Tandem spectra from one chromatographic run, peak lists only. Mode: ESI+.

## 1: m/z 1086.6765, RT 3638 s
strong (>30%): 1069.7850
medium (5-30%): 1068.9297 814.7051 490.3790 1012.8918 769.4567 776.9032 1026.7097 522.1708 853.6216 1044.7255 896.3417 602.5535 964.8783

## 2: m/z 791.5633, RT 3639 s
strong (>30%): 606.6519
medium (5-30%): 693.6072 184.1032 185.0971 735.4575 605.8811 773.7260 762.3253 732.6912 492.5297 591.6376 645.9293
weak (<5%): 441.3891 509.2584

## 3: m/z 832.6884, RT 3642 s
strong (>30%): 773.6617
medium (5-30%): 183.9103 649.7509 606.9140 796.8044 565.4356 708.6038 787.2158 586.3346 590.5699 602.3821 604.8527 813.9736 509.3838

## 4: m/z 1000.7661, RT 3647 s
strong (>30%): 982.5076
medium (5-30%): 983.2665 658.6864 390.1396 838.8647 424.0932 940.5327 984.1932 877.7386 926.4863 718.5521 392.3448 942.6426 755.7456

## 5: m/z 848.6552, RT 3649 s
strong (>30%): 184.0453 789.6821 492.5032
medium (5-30%): 665.6603 750.7687 818.2826 686.3544 725.7281 839.3658 526.3989 813.2223 464.4703 566.1288
weak (<5%): 830.5674

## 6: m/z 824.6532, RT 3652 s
strong (>30%): 184.0221
medium (5-30%): 765.6104 683.6409 781.7102
weak (<5%): 641.5807 510.4583 764.5531 816.3199

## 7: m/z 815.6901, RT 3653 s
strong (>30%): 184.0148
medium (5-30%): 797.7935 184.9505 717.5260
weak (<5%): 186.0777 756.6970

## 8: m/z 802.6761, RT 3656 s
strong (>30%): 184.0677
medium (5-30%): 185.0630 661.7448 759.7134 784.8500
weak (<5%): 186.2324 518.7005 492.7249 785.5298 549.2812 773.6637 546.5428 789.2725 630.5373

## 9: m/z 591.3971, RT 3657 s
strong (>30%): 309.0975 281.0059
medium (5-30%): 308.2380 547.5163 545.8000 265.2290 367.2016 345.3590 293.2742 261.2142 337.0140 560.6553 133.0124 561.4505

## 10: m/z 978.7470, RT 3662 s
strong (>30%): 960.8799 796.8298 855.6299
medium (5-30%): 918.6899 904.6768 633.7494 725.6599 374.3547 795.9497 636.7249 766.0137 942.6008 701.6003 943.8260

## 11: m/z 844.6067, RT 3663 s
strong (>30%): 785.6542
medium (5-30%): 826.7979 746.5618 825.9877 502.6765 519.4121 505.1579 786.5673 590.5079 520.5580 521.6140 703.7988 788.4924
weak (<5%): 518.4425

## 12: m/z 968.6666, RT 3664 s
strong (>30%): 951.0785 949.8738 910.8789 714.4257 823.2864 925.5457 839.7899 654.4446 910.2007 428.4189 683.5110 712.7260 742.7435 851.7838

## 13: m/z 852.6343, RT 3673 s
strong (>30%): 184.0731
medium (5-30%): 185.0767 186.0774
weak (<5%): 262.0503 124.9998 711.6162

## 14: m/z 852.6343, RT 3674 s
strong (>30%): 793.7614 711.6854
medium (5-30%): 184.0665 793.0485 754.6907 724.1775 669.5007 668.7917 667.6154 749.8619 185.0549

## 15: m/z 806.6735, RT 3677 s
strong (>30%): 420.3321 626.7661 708.5912 644.6541 446.3532
medium (5-30%): 387.4066 492.4107 747.6741 788.4824 623.6769 683.6073 264.3251 777.8113 763.7532

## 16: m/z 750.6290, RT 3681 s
strong (>30%): 184.0629 653.5833
medium (5-30%): 185.1016 626.7388 627.7085 327.2244
weak (<5%): 513.5278 654.2026 186.1648 732.9344 707.6489 708.7456 568.6885 706.8302

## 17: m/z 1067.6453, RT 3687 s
strong (>30%): 899.4553 955.5214 843.3959
medium (5-30%): 1011.5873 787.3279 390.0355 892.0750 126.0153 549.9849 859.6213 818.3952 386.3610
weak (<5%): 134.8546 483.0727

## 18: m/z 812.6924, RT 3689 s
strong (>30%): 632.6766 650.7248 631.6692
medium (5-30%): 753.5635 649.6831 630.6918 634.7679 725.6710 648.6707 620.7931 184.0224
weak (<5%): 265.2244 794.7373 385.2725

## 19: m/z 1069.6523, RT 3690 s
strong (>30%): 957.5238 901.4618 845.3983 844.3967 900.4565
medium (5-30%): 956.5275 390.0330 1013.5878 789.3378 788.3427 843.3862 976.3911 787.4730 823.5739

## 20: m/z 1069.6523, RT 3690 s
strong (>30%): 1013.6400
medium (5-30%): 1012.8247 957.5973
weak (<5%): 956.6193 1014.6376

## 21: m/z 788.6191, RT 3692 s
strong (>30%): 732.3151
medium (5-30%): 733.4049 731.2965

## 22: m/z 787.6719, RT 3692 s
strong (>30%): 731.3308 732.3826
weak (<5%): 675.2938

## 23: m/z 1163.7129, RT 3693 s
strong (>30%): 1146.1335 1001.7444 962.6342 1113.7848 369.4337 796.4928 1066.8126 771.6504 711.9694 715.9496 978.5339 1020.0081 969.4897 800.3148

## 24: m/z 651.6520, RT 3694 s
strong (>30%): 633.6702
medium (5-30%): 621.6912 593.9332 631.7572
weak (<5%): 253.2297 480.2048 634.5682 429.4542 623.6046 365.2347 285.2722

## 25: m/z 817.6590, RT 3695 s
strong (>30%): 184.0715 800.8578
medium (5-30%): 565.5480 295.1563 693.8739 758.5977 238.2245 413.2038 185.0831 655.5756 547.4220 719.5881

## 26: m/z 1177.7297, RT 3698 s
strong (>30%): 1159.8325 1018.8610 803.9774 1092.7147 804.5813 450.4437 591.6553 990.7383 1119.0653 1159.0829 884.2465 1090.1251 549.3780 715.5090

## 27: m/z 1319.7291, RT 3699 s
strong (>30%): 1292.7411 1301.3186
medium (5-30%): 977.2451 1302.2241 565.8083 1163.8158 736.7035 1206.3368 925.1246 1016.0381 1038.0271 785.7451 1018.1249 738.6342

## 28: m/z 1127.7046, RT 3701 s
strong (>30%): 563.3398 495.5822 1038.9541 1108.9066 486.9573 1064.6989 774.8700 389.9246 1111.9210 1056.0288
medium (5-30%): 491.2906 435.3969 1074.1179 1069.3850

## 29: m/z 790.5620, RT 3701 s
strong (>30%): 734.2045
medium (5-30%): 735.3976 692.5193 731.9221 184.1409 718.9821 720.5792 506.1991
weak (<5%): 708.2537 649.8630 747.2933

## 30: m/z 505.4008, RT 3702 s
strong (>30%): 446.3656 473.3581 267.1198 207.0616
medium (5-30%): 449.4701 488.5240 141.0791

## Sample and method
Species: Homo sapiens
Mass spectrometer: LTQ Orbitrap Velos
Study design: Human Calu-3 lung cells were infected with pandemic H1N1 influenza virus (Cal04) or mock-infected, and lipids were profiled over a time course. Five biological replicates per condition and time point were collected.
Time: 0 h
Strain: Calu-3
Treatment: mock infection
Method: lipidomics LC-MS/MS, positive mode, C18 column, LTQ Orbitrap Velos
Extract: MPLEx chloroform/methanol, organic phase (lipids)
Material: cultured lung cells, lipid extract
Project: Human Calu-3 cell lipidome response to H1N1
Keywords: omics, lipidomics, H7N9
